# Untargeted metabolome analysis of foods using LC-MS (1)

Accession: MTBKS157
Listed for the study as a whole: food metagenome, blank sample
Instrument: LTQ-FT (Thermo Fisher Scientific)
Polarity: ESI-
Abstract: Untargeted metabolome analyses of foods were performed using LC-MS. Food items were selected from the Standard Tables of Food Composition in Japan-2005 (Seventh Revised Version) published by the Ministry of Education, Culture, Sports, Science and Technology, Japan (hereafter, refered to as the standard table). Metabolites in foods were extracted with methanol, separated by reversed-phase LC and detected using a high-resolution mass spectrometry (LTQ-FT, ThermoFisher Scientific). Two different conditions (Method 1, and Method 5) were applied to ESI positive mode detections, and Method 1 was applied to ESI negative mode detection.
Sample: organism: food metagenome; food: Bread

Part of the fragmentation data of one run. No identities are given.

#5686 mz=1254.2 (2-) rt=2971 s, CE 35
mass_to_charge: [1210.1, 1210.7, 1232.3]
I: [18, 24, 100]

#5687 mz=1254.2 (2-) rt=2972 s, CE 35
mass_to_charge: [1210.1, 1232.0]
I: [36, 100]

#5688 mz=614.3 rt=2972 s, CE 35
mass_to_charge: [483.3, 554.4, 555.4]
I: [5, 100, 48]

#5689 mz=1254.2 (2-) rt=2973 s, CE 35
mass_to_charge: [1211.0, 1232.3, 1232.9, 1993.0]
I: [48, 11, 100, 7]

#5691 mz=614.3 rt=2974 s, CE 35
mass_to_charge: [483.4, 554.4, 555.4]
I: [7, 100, 49]

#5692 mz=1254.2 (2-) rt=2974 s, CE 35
mass_to_charge: [1210.8, 1232.8]
I: [40, 100]

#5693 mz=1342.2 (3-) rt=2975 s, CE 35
mass_to_charge: [903.5, 1097.5, 1107.0, 1160.9, 1219.6, 1236.5, 1268.7, 1281.3, 1288.3, 1297.5, 1319.6, 1324.0, 1700.6, 1959.2, 1968.8, 1998.5]
I: [18, 11, 26, 20, 17, 8, 4, 13, 11, 26, 17, 13, 13, 12, 5, 100]

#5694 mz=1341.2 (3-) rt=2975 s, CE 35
mass_to_charge: [494.4, 693.5, 863.7, 991.6, 1047.2, 1164.2, 1166.8, 1175.7, 1178.6, 1259.4, 1295.7, 1296.5, 1310.2, 1311.2, 1323.6, 1559.6, 1835.6, 1841.9, 1858.4, 1953.7, 1955.5, 1961.1, 1963.0, 1973.3, 1975.0, 1988.7, 1997.7]
I: [14, 9, 26, 27, 24, 32, 85, 18, 58, 10, 29, 15, 86, 32, 24, 19, 9, 100, 25, 9, 48, 17, 27, 9, 15, 23, 55]

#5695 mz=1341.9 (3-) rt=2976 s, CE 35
mass_to_charge: [590.5, 919.7, 1113.4, 1163.6, 1187.2, 1246.2, 1250.8, 1260.4, 1269.6, 1293.3, 1295.7, 1297.9, 1311.2, 1320.0, 1323.2, 1326.1, 1827.8, 1875.5, 1893.5, 1906.4, 1915.1]
I: [5, 9, 6, 10, 8, 21, 5, 21, 25, 7, 12, 5, 15, 21, 53, 6, 6, 100, 26, 5, 6]

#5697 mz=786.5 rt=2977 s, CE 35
mass_to_charge: [283.4, 417.2, 419.3, 699.4]
I: [6, 8, 15, 100]

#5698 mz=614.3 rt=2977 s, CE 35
mass_to_charge: [483.4, 554.4, 555.4]
I: [8, 100, 63]

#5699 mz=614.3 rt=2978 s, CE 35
mass_to_charge: [484.2, 554.5, 555.4, 556.4]
I: [7, 15, 100, 62]

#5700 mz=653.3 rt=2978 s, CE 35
mass_to_charge: [325.2, 327.2, 328.2, 329.4, 339.3, 345.1, 431.2, 447.2, 473.0, 491.4, 533.8, 545.1, 565.4, 579.9, 607.7, 610.2, 615.1, 619.5, 635.5]
I: [7, 5, 8, 100, 4, 8, 12, 5, 22, 48, 4, 6, 5, 9, 10, 5, 5, 7, 23]

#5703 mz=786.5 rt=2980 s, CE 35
mass_to_charge: [283.3, 417.3, 419.3, 699.5]
I: [5, 6, 11, 100]

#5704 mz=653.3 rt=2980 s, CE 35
mass_to_charge: [293.2, 311.3, 327.3, 328.7, 329.4, 367.2, 429.2, 453.3, 454.7, 473.4, 491.2, 553.3, 557.6, 562.9, 575.5, 584.8, 593.3, 608.6, 621.1, 626.8, 635.0]
I: [6, 20, 8, 30, 100, 5, 5, 4, 6, 19, 20, 10, 4, 5, 14, 4, 21, 6, 5, 6, 29]

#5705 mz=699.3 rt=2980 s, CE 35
mass_to_charge: [254.2, 275.1, 364.3, 414.3, 415.5, 417.4, 435.3, 439.2, 467.5, 494.8, 553.9, 554.5, 555.6, 575.3, 589.2, 599.2, 611.3, 613.6, 618.2, 653.2, 660.2, 663.2, 664.5, 668.5, 671.2, 677.5, 678.4, 679.4]
I: [10, 20, 15, 20, 14, 14, 42, 33, 17, 23, 46, 63, 100, 19, 20, 29, 22, 38, 14, 65, 12, 12, 21, 14, 10, 37, 19, 16]

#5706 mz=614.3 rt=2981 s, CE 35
mass_to_charge: [484.4, 554.5, 555.4, 556.4]
I: [6, 17, 100, 74]

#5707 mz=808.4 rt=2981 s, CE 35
mass_to_charge: [644.4, 760.4, 790.4]
I: [8, 4, 100]

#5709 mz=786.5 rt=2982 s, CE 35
mass_to_charge: [415.2, 417.3, 419.3, 699.5]
I: [5, 7, 12, 100]

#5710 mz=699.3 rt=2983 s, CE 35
mass_to_charge: [281.5, 283.2, 329.7, 397.8, 417.4, 419.2, 427.0, 435.3, 437.4, 552.2, 561.3, 585.3, 604.9, 610.4, 611.1, 617.5, 635.1, 639.3, 654.2, 655.6, 658.2, 659.5, 661.1, 667.0, 677.5, 681.4, 684.2, 685.3]
I: [28, 57, 39, 31, 95, 62, 50, 57, 50, 29, 60, 100, 81, 31, 33, 68, 73, 81, 55, 31, 34, 23, 51, 52, 41, 94, 40, 23]

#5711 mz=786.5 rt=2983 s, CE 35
mass_to_charge: [281.3, 283.3, 417.3, 418.4, 419.4, 420.4, 699.5, 700.5]
I: [5, 5, 8, 5, 17, 6, 100, 85]

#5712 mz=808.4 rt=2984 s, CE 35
mass_to_charge: [644.3, 760.3, 790.3]
I: [9, 6, 100]

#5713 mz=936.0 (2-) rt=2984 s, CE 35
mass_to_charge: [697.1, 725.9, 735.0, 769.7, 810.1, 811.0, 828.2, 853.2, 868.3, 869.0, 877.4, 905.2, 911.9, 912.5, 913.2, 918.1, 918.7, 921.3, 922.1, 927.2, 1412.0, 1622.6]
I: [4, 9, 5, 10, 8, 7, 6, 16, 100, 12, 8, 29, 52, 51, 12, 11, 25, 31, 7, 83, 6, 4]

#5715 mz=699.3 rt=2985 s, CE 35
mass_to_charge: [279.4, 281.2, 283.4, 285.3, 321.1, 355.4, 417.5, 419.4, 420.5, 467.4, 475.5, 483.3, 494.2, 532.3, 537.6, 554.2, 596.5, 601.5, 617.0, 620.2, 637.5, 638.9, 643.4, 654.8, 668.8, 669.6, 672.1, 681.1]
I: [14, 100, 13, 8, 14, 18, 21, 29, 13, 13, 16, 60, 10, 14, 27, 10, 38, 25, 19, 36, 9, 27, 11, 64, 34, 13, 40, 57]

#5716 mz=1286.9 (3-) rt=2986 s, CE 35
mass_to_charge: [1988.5, 1989.9]
I: [100, 5]

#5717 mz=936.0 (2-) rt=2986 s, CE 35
mass_to_charge: [705.8, 735.3, 769.5, 810.6, 819.0, 853.2, 868.2, 869.0, 876.8, 905.3, 912.3, 913.1, 914.3, 918.4, 921.3, 922.1, 927.1, 1411.7]
I: [5, 6, 15, 15, 5, 12, 93, 18, 6, 21, 100, 11, 8, 40, 37, 4, 90, 5]

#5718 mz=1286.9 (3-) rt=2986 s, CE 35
mass_to_charge: [373.3, 582.6, 814.6, 852.3, 978.5, 1081.4, 1132.8, 1158.5, 1161.3, 1183.6, 1200.7, 1212.6, 1245.9, 1251.3, 1252.0, 1259.6, 1262.5, 1263.4, 1264.8, 1266.6, 1268.6, 1270.3, 1351.0, 1425.4, 1887.5, 1967.8, 1992.8, 1995.8]
I: [13, 26, 25, 18, 12, 45, 13, 15, 21, 30, 29, 33, 21, 61, 59, 43, 42, 48, 100, 31, 59, 41, 58, 33, 27, 46, 14, 28]

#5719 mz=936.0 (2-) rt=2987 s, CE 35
mass_to_charge: [697.2, 705.6, 735.0, 769.8, 810.5, 853.1, 868.2, 877.0, 905.2, 912.2, 913.9, 918.1, 921.0, 921.6, 927.0, 1621.6]
I: [6, 4, 5, 9, 14, 11, 97, 4, 21, 100, 5, 23, 28, 12, 34, 4]

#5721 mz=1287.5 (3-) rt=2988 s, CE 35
mass_to_charge: [542.1, 930.2, 967.3, 974.3, 1063.3, 1081.3, 1106.6, 1109.7, 1180.8, 1195.2, 1222.1, 1242.5, 1255.6, 1259.1, 1263.6, 1265.0, 1269.3, 1270.3, 1272.1, 1272.8, 1798.4, 1931.2, 1936.3, 1941.1, 1950.3, 1966.9]
I: [6, 11, 9, 24, 10, 31, 16, 23, 12, 25, 18, 100, 8, 15, 39, 72, 24, 26, 22, 6, 25, 5, 33, 33, 13, 13]

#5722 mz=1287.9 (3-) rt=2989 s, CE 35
mass_to_charge: [588.4, 795.5, 872.4, 900.3, 1045.3, 1093.7, 1108.1, 1118.7, 1138.3, 1179.7, 1181.5, 1192.2, 1225.7, 1233.3, 1243.7, 1247.9, 1252.7, 1257.4, 1263.6, 1265.2, 1269.9, 1272.8, 1555.9, 1752.9, 1923.6, 1950.4, 1953.1, 1997.6]
I: [36, 10, 15, 8, 7, 8, 8, 10, 8, 6, 30, 38, 7, 25, 8, 42, 22, 13, 100, 44, 40, 12, 10, 10, 8, 13, 23, 10]

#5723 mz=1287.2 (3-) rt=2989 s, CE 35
mass_to_charge: [828.5, 836.4, 961.4, 1031.3, 1052.4, 1114.1, 1202.4, 1205.6, 1209.1, 1222.5, 1237.9, 1243.0, 1243.6, 1247.3, 1251.1, 1258.5, 1259.7, 1260.4, 1262.9, 1264.3, 1265.1, 1268.4, 1269.3, 1911.2, 1926.8, 1975.6, 1978.8, 1985.6]
I: [9, 13, 23, 31, 17, 7, 14, 20, 13, 6, 84, 14, 7, 37, 8, 34, 94, 35, 100, 27, 13, 71, 33, 22, 11, 79, 7, 18]

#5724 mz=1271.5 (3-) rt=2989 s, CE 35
mass_to_charge: [1171.4, 1190.6, 1203.4, 1204.9, 1212.5, 1218.4, 1221.9, 1224.7, 1226.6, 1227.7, 1228.9, 1232.5, 1233.3, 1235.5, 1238.9, 1240.0, 1240.6, 1242.8, 1244.0, 1245.6, 1248.8, 1249.5, 1250.2, 1251.0, 1288.4, 1316.5, 1348.6, 1995.2]
I: [29, 9, 10, 10, 7, 7, 6, 8, 7, 16, 20, 9, 17, 61, 90, 14, 13, 12, 17, 86, 55, 67, 100, 15, 6, 14, 8, 37]

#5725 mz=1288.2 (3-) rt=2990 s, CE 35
mass_to_charge: [448.5, 686.4, 765.5, 829.4, 837.6, 857.4, 919.3, 983.6, 1052.7, 1074.1, 1095.6, 1149.4, 1192.7, 1207.0, 1226.0, 1243.8, 1252.6, 1262.9, 1263.8, 1266.2, 1269.6, 1272.1, 1709.1, 1907.1, 1937.0, 1962.9, 1987.4, 1999.9]
I: [13, 15, 15, 11, 12, 29, 13, 9, 17, 17, 22, 29, 58, 29, 43, 18, 56, 19, 24, 15, 100, 90, 11, 17, 15, 54, 25, 31]

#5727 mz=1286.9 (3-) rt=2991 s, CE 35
mass_to_charge: [886.6, 929.1, 1028.3, 1081.2, 1125.4, 1129.6, 1164.0, 1169.2, 1197.8, 1199.5, 1225.5, 1242.2, 1252.3, 1256.6, 1257.8, 1259.5, 1265.2, 1268.0, 1269.0, 1272.5, 1433.9, 1706.8, 1868.2, 1911.5, 1952.4, 1962.5, 1988.0, 1997.3]
I: [4, 7, 8, 4, 4, 7, 6, 8, 7, 11, 10, 12, 35, 6, 7, 11, 100, 10, 31, 5, 6, 6, 7, 23, 19, 11, 23, 6]

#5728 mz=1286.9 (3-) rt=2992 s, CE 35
mass_to_charge: [637.9, 772.5, 885.6, 923.2, 929.5, 1054.6, 1162.3, 1167.6, 1205.3, 1209.8, 1247.6, 1253.4, 1257.9, 1263.3, 1265.8, 1268.5, 1269.3, 1688.5, 1765.5, 1803.6, 1878.4, 1885.9, 1926.9, 1937.5, 1939.5, 1943.0, 1950.5, 1974.9]
I: [16, 10, 23, 19, 6, 39, 11, 7, 35, 61, 17, 43, 15, 65, 32, 6, 100, 10, 10, 6, 6, 6, 10, 27, 10, 25, 27, 11]

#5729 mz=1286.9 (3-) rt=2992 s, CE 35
mass_to_charge: [643.9, 828.7, 840.1, 883.7, 1042.4, 1046.2, 1103.5, 1108.1, 1178.0, 1213.0, 1216.7, 1229.2, 1241.8, 1242.7, 1252.9, 1257.2, 1259.8, 1262.5, 1263.4, 1264.9, 1268.3, 1269.2, 1374.8, 1541.3, 1581.3, 1640.5, 1842.7, 1989.0]
I: [8, 12, 12, 19, 9, 16, 9, 7, 10, 25, 24, 7, 26, 22, 14, 10, 43, 100, 30, 7, 51, 30, 11, 11, 15, 9, 15, 7]

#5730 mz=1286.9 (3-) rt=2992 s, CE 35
mass_to_charge: [493.0, 572.6, 659.5, 700.6, 758.8, 800.4, 1074.1, 1170.3, 1217.0, 1228.2, 1233.6, 1237.4, 1243.7, 1261.7, 1265.8, 1267.6, 1269.7, 1370.9, 1606.5, 1612.0, 1787.6, 1799.5, 1909.4, 1911.6, 1938.7, 1946.3, 1975.1, 1989.5]
I: [14, 16, 17, 17, 24, 15, 46, 20, 29, 27, 87, 42, 63, 100, 53, 61, 39, 18, 27, 14, 54, 31, 16, 26, 21, 58, 14, 17]

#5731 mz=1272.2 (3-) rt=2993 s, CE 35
mass_to_charge: [737.3, 1139.5, 1171.5, 1193.9, 1203.4, 1211.4, 1221.5, 1224.3, 1227.3, 1228.0, 1229.1, 1232.3, 1233.3, 1234.7, 1235.6, 1237.5, 1238.8, 1242.9, 1244.3, 1245.7, 1249.1, 1249.9, 1250.6, 1254.1, 1288.7, 1316.4, 1348.5, 1507.2]
I: [10, 10, 20, 10, 21, 11, 12, 24, 16, 16, 17, 18, 10, 30, 35, 12, 100, 27, 24, 76, 90, 69, 40, 18, 19, 13, 12, 15]

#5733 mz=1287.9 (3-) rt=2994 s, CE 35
mass_to_charge: [505.2, 588.2, 907.8, 1063.5, 1071.5, 1152.8, 1190.6, 1197.4, 1205.3, 1217.5, 1224.5, 1243.9, 1246.1, 1254.1, 1256.0, 1259.9, 1265.2, 1266.3, 1268.1, 1269.3, 1272.4, 1323.7, 1750.4, 1900.4, 1930.6, 1937.9, 1938.8, 1976.9]
I: [12, 32, 16, 17, 18, 55, 17, 26, 17, 23, 33, 26, 13, 11, 75, 53, 45, 59, 32, 100, 45, 34, 12, 54, 12, 17, 32, 18]

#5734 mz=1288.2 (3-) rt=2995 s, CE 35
mass_to_charge: [1269.8, 1957.1]
I: [4, 100]

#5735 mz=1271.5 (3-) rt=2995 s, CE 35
mass_to_charge: [737.5, 1091.0, 1171.4, 1173.0, 1203.2, 1218.0, 1221.3, 1224.0, 1227.3, 1228.1, 1232.2, 1234.7, 1235.7, 1238.9, 1239.8, 1240.9, 1243.2, 1245.6, 1249.3, 1250.3, 1254.3, 1288.4, 1289.2, 1316.6, 1758.1, 1954.7, 1983.4, 1995.5]
I: [4, 8, 16, 7, 13, 9, 8, 5, 8, 15, 14, 22, 17, 100, 9, 7, 13, 49, 77, 78, 9, 9, 8, 9, 5, 11, 74, 17]

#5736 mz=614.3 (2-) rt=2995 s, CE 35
mass_to_charge: [554.4]
I: [100]

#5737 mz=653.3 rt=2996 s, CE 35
mass_to_charge: [221.1, 222.1, 293.3, 294.3, 307.3, 311.3, 312.3, 317.3, 329.3, 330.4, 335.3, 473.3, 474.4, 491.4, 492.4, 553.3, 635.4, 636.4, 637.4]
I: [29, 5, 89, 42, 4, 54, 23, 6, 57, 20, 7, 70, 38, 70, 35, 4, 82, 100, 5]

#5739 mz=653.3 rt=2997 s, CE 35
mass_to_charge: [221.1, 249.2, 262.9, 293.3, 294.3, 311.2, 312.4, 329.3, 330.4, 335.3, 473.4, 474.4, 491.4, 492.4, 553.4, 635.3, 636.4]
I: [21, 4, 5, 100, 27, 59, 15, 43, 10, 7, 51, 20, 76, 26, 4, 100, 56]

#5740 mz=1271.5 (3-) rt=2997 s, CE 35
mass_to_charge: [628.5, 1123.8, 1153.3, 1158.3, 1171.3, 1173.2, 1181.0, 1228.1, 1231.7, 1233.5, 1234.2, 1235.0, 1235.7, 1238.8, 1245.5, 1246.9, 1248.7, 1249.6, 1253.8, 1254.7, 1295.8, 1331.4, 1506.2, 1983.8]
I: [5, 6, 6, 5, 8, 5, 7, 14, 5, 7, 7, 14, 5, 24, 12, 7, 45, 21, 6, 5, 5, 5, 7, 100]

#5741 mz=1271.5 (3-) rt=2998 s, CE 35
mass_to_charge: [1106.9, 1171.4, 1203.3, 1204.4, 1205.3, 1221.7, 1224.4, 1225.0, 1228.1, 1232.9, 1234.6, 1235.5, 1237.7, 1238.7, 1239.3, 1240.1, 1243.1, 1244.2, 1245.7, 1246.6, 1249.1, 1249.8, 1250.6, 1289.1, 1316.5, 1321.6, 1507.0, 1937.5]
I: [7, 22, 11, 11, 8, 14, 17, 7, 13, 15, 9, 47, 14, 35, 100, 12, 14, 24, 82, 8, 33, 70, 100, 16, 9, 8, 8, 8]

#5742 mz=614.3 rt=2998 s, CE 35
mass_to_charge: [483.4, 554.4]
I: [6, 100]

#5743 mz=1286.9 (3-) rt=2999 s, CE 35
mass_to_charge: [828.8, 883.5, 1224.3, 1228.7, 1233.3, 1242.6, 1245.4, 1250.5, 1253.1, 1256.6, 1259.0, 1259.6, 1260.2, 1262.3, 1264.4, 1268.1, 1268.7, 1271.6, 1290.5, 1400.4, 1525.0, 1649.7, 1850.5, 1906.2, 1907.9, 1910.9, 1912.7, 1997.8]
I: [15, 16, 19, 12, 56, 92, 24, 25, 49, 37, 55, 34, 49, 100, 30, 36, 28, 82, 28, 11, 14, 14, 32, 14, 10, 23, 14, 21]

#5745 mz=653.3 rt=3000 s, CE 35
mass_to_charge: [221.0, 293.3, 294.3, 311.3, 312.2, 329.4, 330.3, 335.3, 353.3, 455.3, 473.3, 474.4, 491.3, 492.4, 553.3, 635.3, 636.4]
I: [28, 88, 18, 45, 12, 60, 16, 6, 5, 5, 70, 27, 60, 24, 10, 100, 55]

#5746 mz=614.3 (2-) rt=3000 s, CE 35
mass_to_charge: [483.4, 554.4]
I: [5, 100]

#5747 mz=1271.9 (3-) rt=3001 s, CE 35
mass_to_charge: [1031.9, 1075.1, 1090.4, 1100.7, 1143.4, 1164.6, 1171.5, 1188.3, 1203.6, 1217.9, 1224.2, 1227.7, 1235.6, 1238.7, 1241.0, 1244.6, 1245.4, 1248.9, 1249.6, 1254.3, 1288.1, 1299.6, 1304.9, 1305.5, 1307.5, 1316.7, 1336.8, 1480.4]
I: [8, 10, 8, 10, 17, 7, 13, 14, 11, 17, 19, 17, 19, 22, 24, 14, 27, 38, 100, 10, 10, 9, 11, 7, 9, 9, 11, 9]
